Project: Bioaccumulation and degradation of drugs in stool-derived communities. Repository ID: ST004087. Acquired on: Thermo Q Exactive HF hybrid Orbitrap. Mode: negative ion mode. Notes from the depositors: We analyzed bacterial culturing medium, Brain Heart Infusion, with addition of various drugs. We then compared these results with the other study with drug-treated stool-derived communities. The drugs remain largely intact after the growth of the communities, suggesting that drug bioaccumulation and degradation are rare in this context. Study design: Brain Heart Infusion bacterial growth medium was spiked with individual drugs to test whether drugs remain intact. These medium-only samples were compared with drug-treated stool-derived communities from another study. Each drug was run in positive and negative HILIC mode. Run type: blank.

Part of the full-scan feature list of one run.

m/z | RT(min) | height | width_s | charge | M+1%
419.8553 | 2.71 | 2.3e4 | 3 | - | -
134.8644 | 2.72 | 7.7e4 | 7 | - | -
191.9317 | 2.72 | 4.2e4 | 12 | - | -
207.9309 | 2.72 | 3.0e4 | 22 | - | -
200.8508 | 2.72 | 2.6e4 | 3 | - | -
190.8791 | 2.72 | 2.0e4 | 6 | - | -
408.8237 | 2.72 | 6.2e4 | 6 | - | -
396.8914 | 2.72 | 4.3e4 | 6 | - | -
330.8993 | 2.72 | 3.9e4 | 5 | - | -
338.8592 | 2.72 | 3.5e4 | 6 | - | -
310.9311 | 2.72 | 2.2e4 | 5 | - | -
128.8773 | 2.72 | 2.2e4 | 5 | - | -
317.0064 | 2.72 | 1.9e4 | 6 | - | -
260.9164 | 2.73 | 1.2e5 | 7 | - | -
328.9039 | 2.73 | 9.6e4 | 7 | - | -
349.8674 | 2.73 | 9.1e4 | 12 | 1 | 21
148.9181 | 2.73 | 6.6e4 | 7 | - | -
142.9809 | 2.73 | 4.6e4 | 2 | - | -
336.8588 | 2.73 | 4.3e4 | 6 | - | -
388.8418 | 2.73 | 4.2e4 | 4 | - | -
172.9408 | 2.73 | 3.2e4 | 10 | - | -
126.8803 | 2.73 | 3.2e4 | 6 | - | -
462.8788 | 2.73 | 3.0e4 | 5 | - | -
110.0239 | 2.73 | 2.8e4 | 5 | - | -
286.8413 | 2.73 | 2.5e4 | 4 | - | -
290.8539 | 2.73 | 2.5e4 | 6 | - | -
289.8911 | 2.73 | 2.3e4 | 3 | - | -
472.8340 | 2.73 | 3.7e4 | 6 | - | -
372.8081 | 2.73 | 3.0e4 | 6 | - | -
188.9124 | 2.73 | 2.7e4 | 5 | - | -
138.9061 | 2.73 | 2.6e4 | 7 | - | -
127.0393 | 2.73 | 2.5e4 | 11 | - | -
152.9039 | 2.73 | 2.4e4 | 6 | - | -
403.8786 | 2.73 | 2.1e4 | 3 | - | -
147.9383 | 2.73 | 2.0e4 | 3 | - | -
240.9109 | 2.74 | 1.2e5 | 7 | - | -
172.8674 | 2.74 | 3.4e4 | 9 | - | -
373.8729 | 2.74 | 3.1e4 | 6 | - | -
283.0212 | 2.74 | 2.8e4 | 2 | - | -
265.9505 | 2.74 | 2.4e4 | 10 | - | -
197.8895 | 2.74 | 2.2e4 | 5 | - | -
407.8264 | 2.74 | 2.2e4 | 5 | - | -
170.9437 | 2.74 | 8.8e4 | 14 | - | -
305.8851 | 2.74 | 5.8e4 | 14 | - | -
115.8980 | 2.74 | 4.1e4 | 4 | - | -
136.8622 | 2.74 | 3.9e4 | 5 | - | -
153.8679 | 2.74 | 3.5e4 | 10 | - | -
112.9926 | 2.74 | 3.1e4 | 9 | - | -
303.8962 | 2.74 | 3.1e4 | 6 | - | -
339.8386 | 2.74 | 2.8e4 | 5 | - | -
315.0276 | 2.74 | 2.4e4 | 7 | - | -
289.9365 | 2.74 | 2.2e4 | 3 | - | -
206.9054 | 2.74 | 2.0e4 | 4 | - | -
367.9067 | 2.75 | 1.6e5 | 13 | 1 | 14
180.8991 | 2.75 | 1.6e5 | 12 | - | -
264.8820 | 2.75 | 9.7e4 | 10 | - | -
170.8703 | 2.75 | 5.0e4 | 10 | - | -
187.8606 | 2.75 | 4.4e4 | 5 | - | -
235.9085 | 2.75 | 3.1e4 | 11 | - | -
130.0585 | 2.75 | 2.9e4 | 15 | - | -
132.8671 | 2.75 | 1.1e5 | 13 | - | -
207.9183 | 2.75 | 8.3e4 | 7 | - | -
417.8549 | 2.75 | 5.4e4 | 6 | - | -
275.9060 | 2.75 | 3.7e4 | 3 | - | -
241.9135 | 2.75 | 3.0e4 | 7 | - | -
171.1021 | 2.75 | 2.7e4 | 15 | - | -
90.9990 | 2.75 | 2.5e4 | 5 | - | -
176.8838 | 2.75 | 2.1e4 | 4 | - | -
239.8712 | 2.75 | 2.0e4 | 4 | - | -
116.9511 | 2.76 | 7.3e4 | 12 | - | -
182.8961 | 2.76 | 4.5e4 | 12 | - | -
315.8334 | 2.76 | 4.4e4 | 5 | - | -
255.8222 | 2.76 | 3.4e4 | 6 | - | -
89.9248 | 2.76 | 3.2e4 | 6 | - | -
271.0214 | 2.76 | 2.5e4 | 6 | - | -
180.0661 | 2.76 | 2.5e4 | 15 | - | -
348.9768 | 2.76 | 2.0e4 | 5 | - | -
190.8814 | 2.76 | 1.9e4 | 2 | - | -
332.8695 | 2.77 | 6.2e4 | 11 | - | -
142.9809 | 2.77 | 3.7e4 | 3 | - | -
317.8303 | 2.77 | 3.2e4 | 5 | - | -
257.8193 | 2.77 | 3.1e4 | 5 | - | -
387.1148 | 2.77 | 2.9e4 | 2 | - | -
158.9780 | 2.77 | 2.9e4 | 11 | - | -
266.8823 | 2.77 | 2.8e4 | 5 | - | -
211.8851 | 2.77 | 2.1e4 | 7 | - | -
128.0084 | 2.77 | 1.9e4 | 3 | - | -
236.9991 | 2.77 | 1.9e4 | 3 | - | -
215.8766 | 2.77 | 1.1e5 | 12 | - | -
162.8385 | 2.77 | 5.2e4 | 6 | - | -
160.8415 | 2.77 | 5.1e4 | 6 | - | -
100.9518 | 2.77 | 5.0e4 | 9 | - | -
170.8327 | 2.77 | 4.5e4 | 6 | - | -
165.8939 | 2.77 | 3.7e4 | 6 | - | -
111.0077 | 2.77 | 3.2e4 | 5 | - | -
172.8298 | 2.77 | 2.9e4 | 4 | - | -
209.9188 | 2.77 | 2.5e4 | 5 | - | -
147.9414 | 2.77 | 2.2e4 | 5 | - | -
189.8576 | 2.77 | 2.0e4 | 4 | - | -
172.0884 | 2.78 | 2.2e5 | 2 | - | -
240.0762 | 2.78 | 5.9e4 | 2 | - | -
136.9091 | 2.78 | 5.7e4 | 12 | - | -
280.9892 | 2.78 | 4.6e4 | 12 | - | -
340.8361 | 2.78 | 3.5e4 | 11 | - | -
168.8357 | 2.78 | 3.3e4 | 6 | - | -
291.8961 | 2.78 | 2.9e4 | 7 | - | -
92.9273 | 2.78 | 2.9e4 | 6 | - | -
175.9807 | 2.78 | 2.6e4 | 7 | - | -
186.8651 | 2.78 | 2.4e4 | 5 | - | -
198.9660 | 2.78 | 2.1e4 | 4 | - | -
218.0804 | 2.78 | 1.3e5 | 2 | - | -
197.9091 | 2.78 | 4.9e4 | 12 | - | -
286.0683 | 2.78 | 4.3e4 | 1 | - | -
384.8967 | 2.78 | 2.4e4 | 2 | - | -
122.9747 | 2.78 | 2.1e4 | 3 | - | -
103.9757 | 2.79 | 8.4e4 | 7 | - | -
342.9539 | 2.79 | 6.3e4 | 1 | - | -
149.0863 | 2.79 | 5.5e4 | 2 | - | -
379.0039 | 2.79 | 3.4e4 | 3 | - | -
303.0274 | 2.79 | 2.4e4 | 5 | - | -
311.0167 | 2.79 | 1.3e5 | 2 | - | -
104.0344 | 2.79 | 1.3e5 | 5 | - | -
274.9665 | 2.79 | 1.2e5 | 2 | - | -
280.1367 | 2.79 | 1.1e5 | 1 | - | -
320.9721 | 2.79 | 1.0e5 | 3 | - | -
254.9845 | 2.79 | 5.4e4 | 3 | - | -
273.0171 | 2.79 | 4.2e4 | 14 | - | -
234.9236 | 2.79 | 3.9e4 | 2 | - | -
204.9834 | 2.79 | 2.9e4 | 2 | - | -
287.0325 | 2.79 | 2.4e4 | 4 | - | -
197.9574 | 2.79 | 2.2e4 | 3 | - | -
128.0081 | 2.79 | 2.0e4 | 9 | - | -
246.9716 | 2.80 | 2.1e5 | 2 | - | -
268.0273 | 2.80 | 2.1e5 | 2 | - | -
269.0350 | 2.80 | 1.9e5 | 2 | - | -
236.0911 | 2.80 | 1.7e5 | 2 | - | -
383.0277 | 2.80 | 1.7e5 | 2 | - | -
196.9498 | 2.80 | 1.4e5 | 2 | - | -
305.0120 | 2.80 | 1.4e5 | 2 | - | -
373.0724 | 2.80 | 1.3e5 | 2 | - | -
167.0092 | 2.80 | 1.2e5 | 2 | - | -
317.0408 | 2.80 | 1.2e5 | 2 | - | -
315.9695 | 2.80 | 1.2e5 | 2 | - | -
252.9845 | 2.80 | 1.1e5 | 3 | - | -
295.0003 | 2.80 | 1.1e5 | 2 | - | -
205.0305 | 2.80 | 1.1e5 | 2 | - | -
281.0193 | 2.80 | 7.0e4 | 2 | - | -
285.9644 | 2.80 | 6.9e4 | 2 | - | -
390.8706 | 2.80 | 6.7e4 | 5 | - | -
208.9788 | 2.80 | 6.6e4 | 2 | - | -
174.0346 | 2.80 | 6.6e4 | 2 | - | -
385.0292 | 2.80 | 5.5e4 | 3 | - | -
203.0417 | 2.80 | 3.2e4 | 2 | - | -
362.9885 | 2.80 | 3.2e4 | 3 | - | -
146.9691 | 2.80 | 2.7e4 | 8 | - | -
157.0864 | 2.80 | 2.6e4 | 16 | - | -
331.0223 | 2.80 | 2.5e4 | 3 | - | -
195.0506 | 2.80 | 2.4e4 | 3 | - | -
75.0301 | 2.80 | 1.7e5 | 2 | - | -
147.0292 | 2.80 | 1.7e5 | 3 | - | -
133.0134 | 2.80 | 1.5e5 | 2 | - | -
185.0062 | 2.80 | 1.3e5 | 3 | - | -
186.9334 | 2.80 | 1.3e5 | 3 | - | -
162.9887 | 2.80 | 1.0e5 | 2 | - | -
111.0078 | 2.80 | 1.0e5 | 2 | - | -
152.9998 | 2.80 | 9.6e4 | 3 | - | -
144.9783 | 2.80 | 8.3e4 | 2 | - | -
276.0894 | 2.80 | 7.0e4 | 2 | - | -
73.0144 | 2.80 | 6.9e4 | 2 | - | -
319.0366 | 2.80 | 5.8e4 | 2 | - | -
131.0454 | 2.80 | 5.1e4 | 3 | - | -
267.0097 | 2.80 | 5.0e4 | 3 | - | -
165.0187 | 2.80 | 4.4e4 | 5 | - | -
259.0012 | 2.80 | 4.4e4 | 4 | - | -
297.9245 | 2.80 | 4.4e4 | 5 | - | -
229.9159 | 2.80 | 4.3e4 | 12 | - | -
167.0156 | 2.80 | 3.9e4 | 3 | - | -
208.9343 | 2.80 | 3.5e4 | 7 | - | -
251.9767 | 2.80 | 3.3e4 | 2 | - | -
357.0548 | 2.80 | 3.3e4 | 2 | - | -
214.8591 | 2.80 | 2.8e4 | 13 | - | -
188.9811 | 2.80 | 2.7e4 | 3 | - | -
199.0973 | 2.80 | 2.6e4 | 8 | - | -
383.0154 | 2.80 | 2.1e4 | 3 | - | -
187.8942 | 2.80 | 2.1e4 | 3 | - | -
188.9412 | 2.81 | 1.6e5 | 4 | 1 | 20
231.8678 | 2.81 | 1.2e5 | 3 | - | -
170.9905 | 2.81 | 1.1e5 | 3 | - | -
313.0458 | 2.81 | 1.1e5 | 2 | - | -
185.9469 | 2.81 | 1.0e5 | 3 | - | -
90.9870 | 2.81 | 8.9e4 | 4 | - | -
310.0381 | 2.81 | 7.9e4 | 2 | - | -
143.9513 | 2.81 | 6.8e4 | 3 | - | -
91.0050 | 2.81 | 6.1e4 | 4 | - | -
103.0028 | 2.81 | 5.3e4 | 3 | - | -
151.0765 | 2.81 | 4.8e4 | 2 | - | -
203.9364 | 2.81 | 4.4e4 | 3 | - | -
261.0419 | 2.81 | 4.3e4 | 2 | - | -
273.9425 | 2.81 | 4.1e4 | 3 | - | -
249.9421 | 2.81 | 3.9e4 | 4 | - | -
